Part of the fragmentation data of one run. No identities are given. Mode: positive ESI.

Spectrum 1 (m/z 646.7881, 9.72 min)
{(447.2899,100)  (99.0799,87)  (621.4151,85)  (247.8286,84)  (389.2530,81)  (505.3301,74)  (186.1245,74)  (267.1750,72)  (215.1430,67)  (337.1005,62)  (646.7795,62)  (467.3085,55)  (244.1629,54)  (563.3768,48)  (175.1328,46)  (81.0289,46)  (286.8592,45)  (409.2711,44)  (305.8711,43)  (438.7956,42)  (117.0912,41)  (255.1534,40)}

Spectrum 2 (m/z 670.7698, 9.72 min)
{(648.4426,100)  (648.1051,87)  (648.7758,68)  (649.1106,26)  (647.7710,15)  (649.4486,12)  (647.4346,11)  (226.9500,7)  (667.4507,6)  (362.9219,5)  (649.7817,5)  (667.1155,4)  (648.3657,4)  (667.7697,4)  (648.9310,4)  (647.9801,3)}

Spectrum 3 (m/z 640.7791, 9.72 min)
{(638.4262,100)  (638.0923,63)  (638.7622,50)  (639.0959,21)  (267.1738,12)  (389.2454,10)  (409.2699,10)  (247.8267,9)  (496.3290,8)  (447.2907,8)  (186.1250,8)  (215.1457,8)  (117.0902,8)  (175.1308,8)  (380.2422,7)  (467.3127,6)  (621.4199,6)  (505.3286,6)  (247.1533,6)  (554.8748,5)  (99.0799,5)  (467.8092,5)  (87.0447,5)  (337.1048,5)  (409.7688,5)  (445.2781,4)  (81.0314,4)  (233.1733,4)}

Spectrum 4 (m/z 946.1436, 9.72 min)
{(946.1434,100)  (226.9498,14)  (922.6277,7)  (795.5396,7)  (943.6627,6)  (923.1381,6)  (505.3362,5)  (117.0896,5)  (621.4150,4)  (737.5015,4)  (200.9558,4)  (273.1866,4)  (923.6339,4)  (331.2189,4)  (943.1702,4)  (944.1390,4)  (944.6409,4)  (175.1350,4)  (389.2649,4)  (622.4214,3)  (313.1965,3)  (302.6993,3)  (216.9219,3)  (233.1766,3)  (503.3172,3)  (942.6474,3)  (619.3950,3)  (924.1543,3)}

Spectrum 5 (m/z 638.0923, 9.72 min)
{(638.0870,100)  (226.9497,38)  (362.9294,22)  (247.8292,19)  (430.9145,18)  (467.3098,13)  (380.2439,12)  (409.7655,12)  (117.0909,11)  (389.2488,11)  (158.9643,11)  (81.0313,10)  (331.2162,10)  (90.9791,9)  (351.2282,9)  (337.1053,9)  (525.3516,9)  (313.1958,8)  (447.2962,8)  (496.3307,8)  (438.2860,8)  (505.3352,7)  (603.4182,7)  (244.1667,7)  (409.2647,7)  (157.1227,7)  (186.1198,7)  (336.9240,7)}

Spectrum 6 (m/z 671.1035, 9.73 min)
{(648.4420,100)  (648.1073,90)  (648.7787,55)  (649.1117,31)  (669.4325,16)  (649.4457,10)  (226.9507,7)  (647.4357,7)  (647.7598,6)  (667.4561,5)}

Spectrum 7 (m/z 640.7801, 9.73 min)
{(638.4260,100)  (638.0938,92)  (638.7612,88)  (639.0968,29)  (447.2929,19)  (467.3100,17)  (409.2691,14)  (233.1730,14)  (186.1206,14)  (496.3244,12)  (117.0924,12)  (505.3339,12)  (247.8287,11)  (621.4124,11)  (267.1772,10)  (438.7909,10)  (438.2859,9)  (409.7673,9)  (175.1319,9)  (228.8142,8)  (305.8738,8)  (429.2767,7)  (302.2068,7)  (337.1050,7)  (81.0310,7)  (380.2459,7)  (389.2478,7)  (325.2294,7)}

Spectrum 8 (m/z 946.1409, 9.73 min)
{(946.1426,100)  (226.9491,9)  (101.0953,9)  (923.1474,9)  (158.9661,8)  (922.6255,7)  (944.6336,7)  (737.5032,7)  (944.1616,6)  (175.1305,6)  (621.4268,6)  (447.2899,6)  (273.1824,6)  (117.0915,5)  (923.6355,5)  (505.3366,5)  (795.5326,5)  (943.1688,5)  (389.2540,4)  (943.6656,4)  (115.0743,3)  (302.2079,3)  (853.5884,3)  (563.3784,3)  (561.3577,3)  (186.1207,3)  (621.9526,3)  (679.4587,3)}

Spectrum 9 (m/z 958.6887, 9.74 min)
{(226.9488,100)  (958.6976,83)  (853.5872,68)  (737.5023,47)  (447.2916,41)  (679.4576,35)  (795.5328,34)  (621.4193,29)  (389.2465,24)  (622.4207,23)  (738.4962,23)  (931.1168,22)  (563.3768,21)  (930.6262,21)  (793.5405,19)  (362.9198,17)  (562.3634,16)  (680.4679,14)  (488.8699,14)  (175.1297,14)  (677.4428,14)  (911.6277,14)  (956.1945,14)  (158.9628,13)}

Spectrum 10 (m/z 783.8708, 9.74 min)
{(783.8743,100)  (226.9485,12)  (158.9601,9)  (648.4418,5)  (737.5096,4)  (99.0768,4)  (81.0321,3)  (782.0258,3)  (781.8958,3)  (680.4651,3)  (733.5088,3)  (763.8382,3)  (87.0435,3)  (781.5407,3)  (554.3676,3)  (447.9011,3)  (782.2252,3)  (648.7725,3)  (496.3289,2)  (779.2141,2)  (389.2379,2)  (339.1912,2)  (467.3069,2)  (487.3290,2)  (621.4205,2)  (480.3079,2)  (768.2936,2)}

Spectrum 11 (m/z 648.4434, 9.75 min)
{(648.4442,100)  (337.1043,1)  (267.1769,1)  (186.1257,1)  (505.3371,1)  (646.4564,1)  (447.2927,1)  (117.0910,1)  (646.7940,1)  (215.1452,1)  (247.8304,1)  (563.3769,1)  (621.4174,1)  (389.2484,1)}

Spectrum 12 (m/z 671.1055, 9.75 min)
{(648.4435,100)  (648.1085,94)  (648.7798,58)  (649.1114,30)  (669.4302,19)  (649.4491,10)  (647.4381,6)  (647.7811,5)  (667.7832,4)  (648.0238,3)}

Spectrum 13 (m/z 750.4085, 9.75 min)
{(709.3812,100)  (711.3818,50)  (710.3828,39)  (693.3516,17)  (226.9502,12)  (712.3701,9)  (709.3109,8)  (695.3607,7)  (747.5140,7)  (694.3497,7)  (331.1505,7)  (713.3915,6)  (748.4975,5)  (219.0926,5)  (471.1405,5)  (158.9616,5)  (317.0338,4)  (710.3026,4)  (748.4315,4)  (243.9383,4)  (333.0721,4)  (649.4683,3)  (447.9057,3)  (696.3533,3)}

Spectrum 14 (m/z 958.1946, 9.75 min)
{(958.2037,100)  (621.4229,45)  (505.3329,40)  (677.4466,24)  (563.3754,23)  (737.5056,22)  (226.9489,22)  (264.1844,20)  (389.2510,19)  (796.5489,19)  (387.2382,18)  (911.6337,18)  (445.2670,18)  (937.1399,18)  (853.5715,17)  (447.2869,15)  (679.4497,15)  (912.6408,15)  (213.1112,15)  (313.2031,15)  (99.0814,14)  (795.5335,14)  (329.1880,13)  (362.9265,13)  (447.3049,13)  (175.1284,13)  (680.4608,12)  (371.2409,12)}

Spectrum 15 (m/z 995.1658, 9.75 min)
{(961.1713,100)  (960.6669,79)  (961.6735,52)  (962.1722,27)  (962.6815,11)  (959.6411,9)  (226.9517,8)  (960.1469,6)  (158.9615,4)  (963.1729,3)  (337.1126,3)}

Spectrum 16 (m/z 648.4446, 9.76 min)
{(648.4442,100)  (646.4567,1)  (621.4210,1)  (267.1756,1)  (81.0308,1)  (337.1071,1)  (247.8309,1)  (286.8575,1)  (215.1437,1)  (117.0905,1)  (447.2932,1)  (389.2524,1)  (186.1249,1)  (563.3758,1)  (646.7874,1)  (505.3370,1)}

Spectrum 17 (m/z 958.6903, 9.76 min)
{(958.6906,100)  (226.9532,23)  (621.4133,22)  (737.4967,20)  (795.5593,20)  (853.5976,19)  (679.4653,18)  (911.6223,18)  (447.2910,18)  (87.0420,16)  (99.0786,15)  (389.2543,14)  (563.3666,14)  (957.1407,13)  (505.3480,12)  (930.6094,12)  (101.0955,11)  (430.9096,11)  (503.3212,11)  (937.1488,10)  (796.5298,10)  (738.4972,10)  (564.3817,10)  (158.9651,9)  (680.4708,9)}

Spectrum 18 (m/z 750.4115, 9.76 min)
{(709.3840,100)  (710.3878,43)  (711.3851,36)  (712.3873,20)  (693.3507,11)  (695.3553,9)  (226.9528,6)  (694.3479,6)  (747.4865,6)  (709.3058,5)  (748.5184,5)  (713.4061,4)  (158.9596,4)  (387.2172,4)  (653.3141,4)  (437.1930,3)  (333.0653,3)  (184.8881,3)}

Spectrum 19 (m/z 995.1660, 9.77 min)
{(960.6693,100)  (961.1716,99)  (961.6704,59)  (962.1786,25)  (226.9519,14)  (962.6795,9)  (959.6447,8)  (960.1520,6)  (337.1075,5)  (158.9679,5)  (320.8659,4)  (961.0629,4)}

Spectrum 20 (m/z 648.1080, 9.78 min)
{(648.1088,100)  (646.4496,1)  (447.2920,1)  (233.1731,1)  (505.3349,1)  (117.0909,1)  (337.1042,1)  (621.4125,1)  (267.1771,1)}

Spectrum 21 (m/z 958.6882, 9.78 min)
{(958.6950,100)  (505.3374,35)  (737.4994,33)  (226.9488,32)  (936.6313,25)  (447.2859,23)  (679.4528,22)  (563.3795,22)  (677.4509,17)  (853.6033,17)  (680.4586,16)  (621.4107,16)  (389.2536,16)  (854.5950,15)  (622.4216,14)  (957.1485,14)  (796.5396,13)  (117.0889,13)  (938.1431,12)  (795.5427,11)  (371.2415,11)  (937.1333,11)  (313.2031,11)  (331.2081,10)  (738.5085,10)}

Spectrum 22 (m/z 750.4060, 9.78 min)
{(709.3809,100)  (710.3854,44)  (711.3818,36)  (712.3790,17)  (693.3474,14)  (226.9484,6)  (695.3463,6)  (271.0742,5)  (747.4974,5)  (648.7772,4)  (713.3713,4)  (709.2745,3)  (648.1107,3)  (710.2910,3)}

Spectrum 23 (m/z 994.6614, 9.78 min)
{(960.6696,100)  (961.1694,84)  (961.6701,53)  (962.1752,22)  (226.9507,14)  (962.6733,13)  (960.1447,10)  (994.6623,9)  (959.6611,8)  (158.9626,6)  (362.9276,6)  (961.0806,5)  (990.1772,5)  (991.1353,4)  (990.6652,3)  (960.5644,3)  (961.7957,3)}

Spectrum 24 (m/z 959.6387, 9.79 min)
{(959.6451,100)  (679.4648,6)  (957.6718,6)  (621.4215,5)  (957.1707,5)  (175.1304,5)  (936.6476,5)  (937.1444,4)  (447.2946,4)  (117.0913,4)  (505.3396,4)  (226.9524,4)  (737.4983,4)  (911.6312,4)  (853.5884,3)  (564.3815,3)  (563.3765,3)  (87.0432,3)  (937.6370,3)  (795.5530,3)  (362.9245,2)  (389.2531,2)  (796.5494,2)  (956.9823,2)  (938.1257,2)  (738.5063,2)}

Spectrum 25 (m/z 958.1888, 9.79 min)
{(958.1890,100)  (563.3809,32)  (737.4992,31)  (936.6429,29)  (505.3402,23)  (621.4136,21)  (937.1479,18)  (911.6382,18)  (795.5489,17)  (447.2898,17)  (937.6273,14)  (226.9511,14)  (738.5107,14)  (389.2582,14)  (853.5792,13)  (796.5346,13)  (938.1552,12)  (506.3436,12)  (679.4663,12)  (797.5491,10)  (99.0824,10)  (914.1388,10)  (564.3801,9)  (735.4957,9)}

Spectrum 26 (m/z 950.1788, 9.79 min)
{(946.1536,100)  (946.6437,64)  (175.1323,43)  (947.1436,40)  (302.2108,35)  (945.6489,35)  (621.4202,34)  (244.1654,32)  (226.9492,30)  (117.0919,27)  (795.5481,26)  (679.4628,24)  (947.6564,22)  (87.0445,20)  (680.4631,20)  (737.4972,20)  (563.3848,19)  (273.1913,17)  (418.2908,16)  (853.5887,15)  (331.2305,15)  (911.6186,15)  (311.2087,14)  (157.1213,14)  (854.5811,14)  (447.2885,12)  (448.2963,12)  (294.9485,12)}

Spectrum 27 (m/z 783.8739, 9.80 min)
{(783.8763,100)  (226.9504,8)  (782.2374,5)  (648.4488,5)  (781.8847,5)  (648.7761,4)  (243.9390,3)  (762.5086,3)  (781.5367,3)  (777.5292,3)  (780.4288,3)  (782.0528,3)  (90.9782,3)  (779.3220,3)  (737.4894,2)  (389.2668,2)  (227.9540,2)  (216.9191,2)  (306.2011,2)  (496.3355,2)  (429.2871,2)  (336.9242,2)  (651.8577,2)  (705.0901,2)  (244.1542,2)  (402.9626,2)  (447.9169,2)  (705.3329,2)}

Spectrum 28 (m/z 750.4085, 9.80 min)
{(709.3829,100)  (711.3828,47)  (710.3828,46)  (712.3869,16)  (693.3536,11)  (226.9511,11)  (695.3492,8)  (648.4523,5)  (747.4857,5)  (709.2669,5)  (713.3877,4)  (748.4824,4)  (654.3369,4)  (725.1459,4)  (447.1561,4)  (489.1785,4)  (711.3155,4)  (271.0953,3)  (90.9782,3)  (447.8969,3)  (694.3608,3)  (750.4077,3)}

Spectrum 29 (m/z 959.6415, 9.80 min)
{(959.6448,100)  (957.1651,9)  (957.6628,6)  (621.4182,5)  (679.4526,5)  (936.6373,5)  (937.1378,4)  (447.2882,4)  (737.5045,4)  (853.5812,3)  (117.0902,3)  (226.9512,3)  (957.9924,3)  (938.1508,3)  (563.3768,3)  (795.5374,3)  (953.1931,2)  (957.3177,2)  (505.3361,2)  (302.2168,2)  (913.6437,2)  (796.5514,2)  (958.0569,2)  (911.6291,2)  (175.1265,2)  (622.4185,2)  (661.4509,2)  (937.6436,2)}

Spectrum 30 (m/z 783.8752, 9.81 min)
{(783.8752,100)  (226.9522,9)  (781.8767,6)  (782.2302,5)  (648.1122,4)  (763.5098,4)  (781.2028,3)  (763.0171,3)  (621.4195,3)  (387.2503,2)  (698.9607,2)  (158.9649,2)  (765.6345,2)  (779.3396,2)  (298.2159,2)  (563.3710,2)  (766.3085,2)  (448.2352,2)  (264.1899,2)  (523.1572,2)  (648.4333,2)  (775.1895,2)  (154.0955,2)  (777.5311,2)}

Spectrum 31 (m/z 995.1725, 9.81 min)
{(960.6674,100)  (961.1669,98)  (961.6702,45)  (962.1693,29)  (960.1392,18)  (959.6413,14)  (226.9518,11)  (962.6764,8)  (995.1614,8)  (158.9636,7)  (991.2040,4)  (990.6929,3)}

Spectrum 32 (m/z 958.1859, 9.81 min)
{(958.1874,100)  (226.9507,43)  (937.1438,42)  (936.6390,39)  (737.5112,29)  (679.4695,27)  (937.6373,27)  (795.5502,26)  (621.4193,24)  (87.0448,23)  (447.2917,22)  (853.5854,22)  (854.5929,20)  (505.3347,20)  (911.6259,18)  (938.1339,17)  (389.2528,16)  (793.5264,16)  (738.5062,15)  (99.0798,15)  (563.3764,15)  (680.4598,14)  (213.1105,13)  (880.5921,12)  (216.9175,12)  (561.3619,11)}

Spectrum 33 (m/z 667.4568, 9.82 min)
{(648.1088,100)  (648.4438,87)  (648.7795,55)  (667.4559,36)  (226.9521,27)  (649.1123,17)  (362.9248,15)  (430.9149,10)  (158.9633,7)  (647.7533,4)  (647.4434,4)  (90.9771,4)  (363.9176,4)  (649.4448,3)}

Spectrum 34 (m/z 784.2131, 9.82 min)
{(784.2078,100)  (226.9507,9)  (158.9642,7)  (737.5099,7)  (781.5286,7)  (782.2299,6)  (782.5621,6)  (273.1844,4)  (780.5040,4)  (648.0822,4)  (295.0916,4)  (430.9115,4)  (583.9073,4)  (763.0313,4)  (779.3852,4)  (648.4465,3)  (648.7875,3)  (781.2166,3)  (542.3795,3)  (389.2276,3)  (755.3370,3)  (782.0582,3)  (497.5163,3)}

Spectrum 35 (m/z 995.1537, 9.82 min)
{(961.1717,100)  (960.6687,98)  (961.6773,61)  (962.1767,27)  (960.1403,22)  (959.6448,19)  (226.9537,14)  (995.1679,9)  (962.6833,8)  (337.1117,5)  (430.9143,4)  (990.6834,4)  (960.5173,3)  (937.6326,3)  (990.1760,3)}

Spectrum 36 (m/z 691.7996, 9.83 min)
{(691.7975,100)  (648.1119,66)  (648.4496,54)  (667.4526,41)  (648.7766,41)  (667.7827,29)  (226.9535,27)  (689.4619,26)  (158.9645,25)  (668.1265,22)  (649.1237,22)  (216.9206,17)  (667.1149,16)  (666.7968,15)  (430.9133,14)  (488.7759,13)  (488.8082,13)  (679.4604,13)  (90.9793,12)  (362.9227,12)  (688.6488,12)  (215.1275,11)  (574.3966,10)  (255.1486,10)  (556.8699,9)  (648.2670,9)  (563.4034,9)  (668.5002,9)}

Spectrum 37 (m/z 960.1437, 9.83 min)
{(960.1475,100)  (958.1876,17)  (937.1458,7)  (957.1746,7)  (957.6803,7)  (936.6392,5)  (937.6483,3)  (226.9521,3)  (737.5163,2)  (853.5818,2)  (447.2878,2)  (795.5568,2)  (621.4135,2)  (957.3282,2)  (389.2493,2)  (563.3810,2)  (679.4597,2)  (938.1429,1)  (854.5986,1)  (958.3960,1)  (908.6254,1)  (87.0451,1)  (956.9672,1)  (117.0904,1)  (949.6738,1)  (957.4343,1)  (958.0521,1)  (115.0734,1)}

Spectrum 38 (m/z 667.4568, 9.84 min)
{(648.4443,100)  (648.1103,98)  (667.4529,68)  (648.7764,36)  (226.9510,35)  (649.1111,16)  (362.9262,13)  (158.9647,12)  (430.9161,7)  (649.4500,7)  (664.4377,4)  (648.5227,4)  (647.4257,4)  (647.3804,3)  (665.1501,3)  (365.1455,3)  (647.9903,3)}

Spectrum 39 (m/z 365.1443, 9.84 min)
{(226.9516,100)  (90.9763,85)  (158.9640,58)  (363.2467,14)  (243.0994,11)  (227.9559,11)  (184.8884,10)  (252.8772,10)  (284.3086,6)  (159.9666,5)  (185.0548,5)  (344.3348,5)  (185.8884,5)  (162.9660,4)  (105.0114,4)  (249.1496,4)  (320.8607,4)  (363.1220,4)  (176.9752,4)  (197.9665,4)  (105.0331,3)  (228.9466,3)  (361.8987,3)}

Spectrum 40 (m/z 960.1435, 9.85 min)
{(960.1448,100)  (958.1938,11)  (937.1415,8)  (957.6671,7)  (936.6458,6)  (937.6452,5)  (957.1693,5)  (226.9552,4)  (243.9417,2)  (679.4654,2)  (87.0443,2)  (957.9894,2)  (621.4174,2)  (737.4967,2)  (853.5802,2)  (930.6370,2)  (101.0968,2)  (795.5481,2)  (938.6542,2)  (908.1204,2)  (956.9998,2)  (913.6365,1)  (447.2872,1)  (505.3413,1)  (938.1552,1)  (117.0921,1)  (957.3217,1)  (907.6247,1)}

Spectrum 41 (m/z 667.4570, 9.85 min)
{(667.4581,100)  (648.4424,44)  (648.1088,35)  (648.7779,25)  (226.9521,24)  (158.9656,11)  (649.1121,10)  (362.9267,8)  (430.9148,7)  (647.4337,4)  (324.8859,3)  (664.4713,3)  (363.9314,3)  (648.0433,3)  (90.9740,3)  (647.7523,3)  (665.4501,3)  (294.9399,2)  (467.8131,2)  (213.1102,2)  (185.1199,2)  (157.1246,2)}

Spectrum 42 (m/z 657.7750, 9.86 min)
{(657.7742,100)  (352.8941,16)  (654.1000,14)  (218.9216,10)  (216.9229,9)  (447.2931,9)  (654.4379,9)  (184.8857,7)  (655.4283,6)  (539.3718,6)  (655.0679,6)  (186.1167,6)  (516.1614,6)  (159.1345,5)  (326.0152,5)  (244.1762,5)  (345.2118,5)  (303.8186,5)  (603.4103,5)  (115.0781,5)  (655.5066,5)  (185.1141,4)  (228.8165,4)  (443.9264,4)  (420.9507,4)  (525.3644,4)  (175.1288,4)  (300.1826,4)}

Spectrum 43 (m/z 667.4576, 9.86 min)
{(667.4572,100)  (648.1097,32)  (648.4427,30)  (226.9531,22)  (648.7770,13)  (362.9281,10)  (649.1115,6)  (430.9146,6)  (158.9649,5)  (665.4568,4)  (647.4240,3)  (649.4426,3)  (664.4629,2)  (660.1498,2)  (648.5632,2)  (267.1775,2)  (294.9373,2)  (650.1152,2)  (648.2192,2)  (647.7545,2)  (90.9771,2)  (313.2016,2)  (157.1038,1)}

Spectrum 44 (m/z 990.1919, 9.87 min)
{(990.1956,100)  (960.6707,64)  (988.6805,45)  (961.1766,25)  (226.9506,21)  (959.6494,21)  (960.1512,21)  (961.6835,14)  (987.2110,5)  (200.9516,4)  (962.1656,4)  (988.5812,4)  (902.1160,4)  (937.1512,3)  (311.9309,3)  (974.9130,3)  (987.6696,3)  (987.7141,3)  (988.2284,3)  (986.6730,3)  (855.8134,3)  (158.9631,3)  (223.9373,3)  (978.7000,3)  (625.9053,2)  (679.4859,2)  (685.4704,2)  (787.7995,2)}

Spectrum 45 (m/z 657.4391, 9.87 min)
{(657.4433,100)  (226.9511,11)  (158.9637,10)  (215.1484,9)  (642.4401,7)  (654.4291,6)  (216.9302,5)  (352.8967,5)  (466.7964,5)  (233.1696,5)  (197.1211,5)  (655.4382,5)  (101.0954,4)  (466.3009,4)  (390.2519,4)  (642.5162,4)  (359.2291,4)  (437.2895,4)  (467.8288,4)  (227.8094,4)  (438.2953,4)  (525.3687,4)  (99.0666,3)  (445.2744,3)  (559.3893,3)  (99.0797,3)  (655.5804,3)  (117.0913,3)}

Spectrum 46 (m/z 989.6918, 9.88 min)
{(989.6856,100)  (960.6533,16)  (961.1674,13)  (959.6457,12)  (960.1519,12)  (226.9519,6)  (987.7083,5)  (987.2295,4)  (961.6749,4)  (986.7077,3)  (986.2083,3)  (362.9261,3)  (988.1767,3)  (447.9066,2)  (719.8586,2)  (855.8264,2)  (737.5190,2)  (311.9341,2)  (389.2490,2)  (855.8625,2)  (226.8795,2)  (702.8680,2)  (962.2043,2)  (243.9445,1)  (648.4470,1)  (987.9686,1)  (418.8002,1)  (674.4007,1)}

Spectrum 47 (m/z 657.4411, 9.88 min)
{(657.4438,100)  (175.1311,12)  (226.9528,12)  (313.2097,6)  (369.2234,6)  (525.3505,6)  (218.9157,6)  (158.9613,5)  (115.0739,5)  (379.2310,5)  (655.8005,5)  (438.2944,5)  (447.2908,5)  (322.1974,5)  (654.9483,5)  (338.1095,4)  (622.6483,4)  (87.0418,4)  (186.1231,4)  (654.4476,4)  (200.9491,4)  (228.8163,4)  (456.8362,4)  (524.3574,4)  (605.6106,4)  (306.2106,4)  (320.8660,4)  (445.2930,4)}

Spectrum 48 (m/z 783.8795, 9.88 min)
{(783.8760,100)  (782.2349,8)  (226.9499,8)  (781.5307,4)  (430.9112,3)  (90.9754,2)  (781.2103,2)  (379.2444,2)  (781.7137,2)  (505.3406,2)  (216.9263,2)  (763.0239,2)  (777.5229,2)  (243.9425,2)  (750.7701,2)  (781.8845,2)  (331.2141,2)  (525.3505,2)  (409.2429,2)  (537.9576,2)  (438.8135,1)  (648.0405,1)  (344.0553,1)  (582.9171,1)  (392.4031,1)  (566.8810,1)  (653.9526,1)  (686.5125,1)}

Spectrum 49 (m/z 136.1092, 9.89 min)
{(136.1119,100)  (121.0890,13)  (134.0960,3)  (120.0828,2)  (106.0670,1)  (119.0590,1)}

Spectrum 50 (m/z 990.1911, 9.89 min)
{(990.1922,100)  (988.6831,37)  (960.6633,8)  (226.9520,7)  (987.7035,7)  (961.1652,6)  (987.2190,5)  (961.6688,5)  (960.1413,5)  (959.6458,4)  (362.9267,3)  (986.2227,3)  (988.2228,2)  (158.9650,2)  (986.6105,2)  (988.2675,2)  (265.9623,2)  (962.1821,2)  (960.4935,2)  (680.4657,1)  (953.3930,1)  (679.4647,1)  (853.5848,1)  (430.9153,1)  (858.8022,1)  (988.1013,1)}

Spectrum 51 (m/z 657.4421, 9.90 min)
{(657.4426,100)  (226.9443,12)  (216.9270,11)  (447.2957,7)  (313.2014,7)  (244.1591,7)  (81.0306,6)  (352.8945,6)  (157.1203,6)  (583.3864,6)  (117.0944,5)  (229.1450,5)  (389.2460,5)  (215.1467,5)  (235.1710,5)  (351.2358,5)  (495.3349,5)  (505.3342,5)  (515.3428,5)  (642.1182,5)  (329.1974,4)  (80.9471,4)  (99.0791,4)  (218.9183,4)  (539.4882,4)  (467.3184,4)  (158.9624,4)  (642.7932,4)}

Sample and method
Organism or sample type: Homo sapiens
MS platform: maXis
Study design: Stool samples from people who do or do not consume fermented foods were analysed by untargeted LC-MS/MS to find metabolites linked to fermented food consumption. Samples come from a 4-week longitudinal cohort.
Material: feces
Dataset: Danone fermentation study
Tags: fecal, fermentation, fermented foods
Repository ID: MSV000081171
